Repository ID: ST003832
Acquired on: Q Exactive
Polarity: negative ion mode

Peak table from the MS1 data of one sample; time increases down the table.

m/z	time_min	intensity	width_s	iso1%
423.061	11.21	3.7e5	27	-
402.996	11.21	3.6e5	15	-
422.057	11.21	2.1e5	26	-
290.008	11.21	2.0e5	12	-
86.001	11.21	1.6e5	9	-
423.996	11.21	9.2e4	28	-
233.031	11.21	9.0e4	9	-
308.979	11.21	8.6e4	4	-
389.017	11.21	7.4e4	3	-
598.104	11.21	6.5e4	21	-
423.047	11.24	6.4e5	22	40
426.032	11.24	3.6e5	30	-
350.043	11.24	3.5e5	65	-
111.020	11.24	1.3e5	7	-
293.176	11.24	1.2e5	10	-
381.038	11.24	1.1e5	23	-
227.202	11.24	9.6e4	9	-
256.237	11.24	8.7e4	6	-
365.044	11.24	8.2e4	10	-
421.802	11.24	8.1e4	4	-
588.982	11.24	8.1e4	3	-
441.000	11.24	7.8e4	6	-
497.139	11.24	6.0e4	7	-
321.047	11.26	5.7e5	16	-
422.799	11.26	3.0e5	5	-
176.021	11.26	4.2e5	13	-
71.014	11.26	4.1e5	22	-
72.993	11.26	3.4e5	7	-
88.004	11.26	3.2e5	21	-
135.047	11.26	2.6e5	6	-
137.037	11.26	1.9e5	10	-
113.036	11.26	1.8e5	50	-
452.994	11.26	1.8e5	24	-
146.046	11.26	1.4e5	10	-
149.046	11.26	1.1e5	6	-
81.046	11.26	1.0e5	12	-
237.125	11.26	1.0e5	7	-
362.053	11.26	8.7e4	10	-
319.032	11.26	7.7e4	7	-
421.990	11.26	6.6e4	12	-
527.067	11.28	4.6e4	16	-
104.035	11.29	2.5e5	12	-
319.044	11.29	1.4e5	8	-
101.005	11.29	1.3e5	15	-
422.257	11.29	1.0e5	6	-
308.052	11.29	9.4e4	10	-
277.057	11.29	7.9e4	6	-
423.095	11.29	6.6e4	7	-
353.044	11.29	6.1e4	7	-
424.257	11.29	5.9e4	6	-
362.042	11.31	5.0e5	21	-
422.794	11.31	2.9e5	7	16
422.968	11.31	1.1e5	6	-
757.970	11.31	8.9e4	10	-
380.037	11.34	4.9e5	18	-
364.042	11.34	2.6e5	21	-
116.035	11.34	1.1e5	135	-
304.983	11.34	1.0e5	3	-
161.046	11.34	1.0e5	7	-
422.066	11.34	8.6e4	9	-
392.028	11.34	6.5e4	6	-
233.011	11.34	5.9e4	6	-
334.069	11.34	5.0e4	7	-
406.032	11.36	2.8e5	41	-
421.796	11.36	7.6e4	13	-
423.270	11.36	7.1e4	7	-
154.999	11.36	3.1e5	55	-
423.078	11.36	7.6e4	15	-
281.249	11.36	4.5e4	4	-
248.974	11.39	2.7e5	6	-
135.047	11.39	1.8e5	9	-
742.072	11.39	1.2e5	12	-
438.009	11.39	7.6e4	9	-
633.106	11.39	7.4e4	9	-
115.076	11.39	6.9e4	7	-
422.252	11.39	6.9e4	10	-
467.046	11.39	5.4e4	12	-
389.017	11.39	5.2e4	4	-
423.263	11.41	9.9e4	8	-
655.087	11.41	5.3e4	12	-
425.081	11.41	5.8e5	10	13
241.012	11.41	3.7e5	12	-
207.007	11.41	2.8e5	10	-
84.009	11.41	1.4e5	9	-
259.023	11.41	9.3e4	9	-
449.034	11.41	8.1e4	13	-
227.202	11.41	7.5e4	6	-
429.088	11.41	7.5e4	15	-
230.987	11.41	4.9e4	3	-
481.001	11.41	4.6e4	4	-
228.997	11.43	5.2e5	48	-
459.002	11.44	3.3e5	27	19
112.988	11.44	3.0e5	7	-
423.247	11.44	2.8e5	18	-
424.056	11.44	2.4e5	7	-
352.042	11.44	1.5e5	39	-
118.023	11.44	9.4e4	15	-
145.051	11.44	7.1e4	10	-
82.030	11.44	6.8e4	7	-
88.041	11.44	6.6e4	9	-
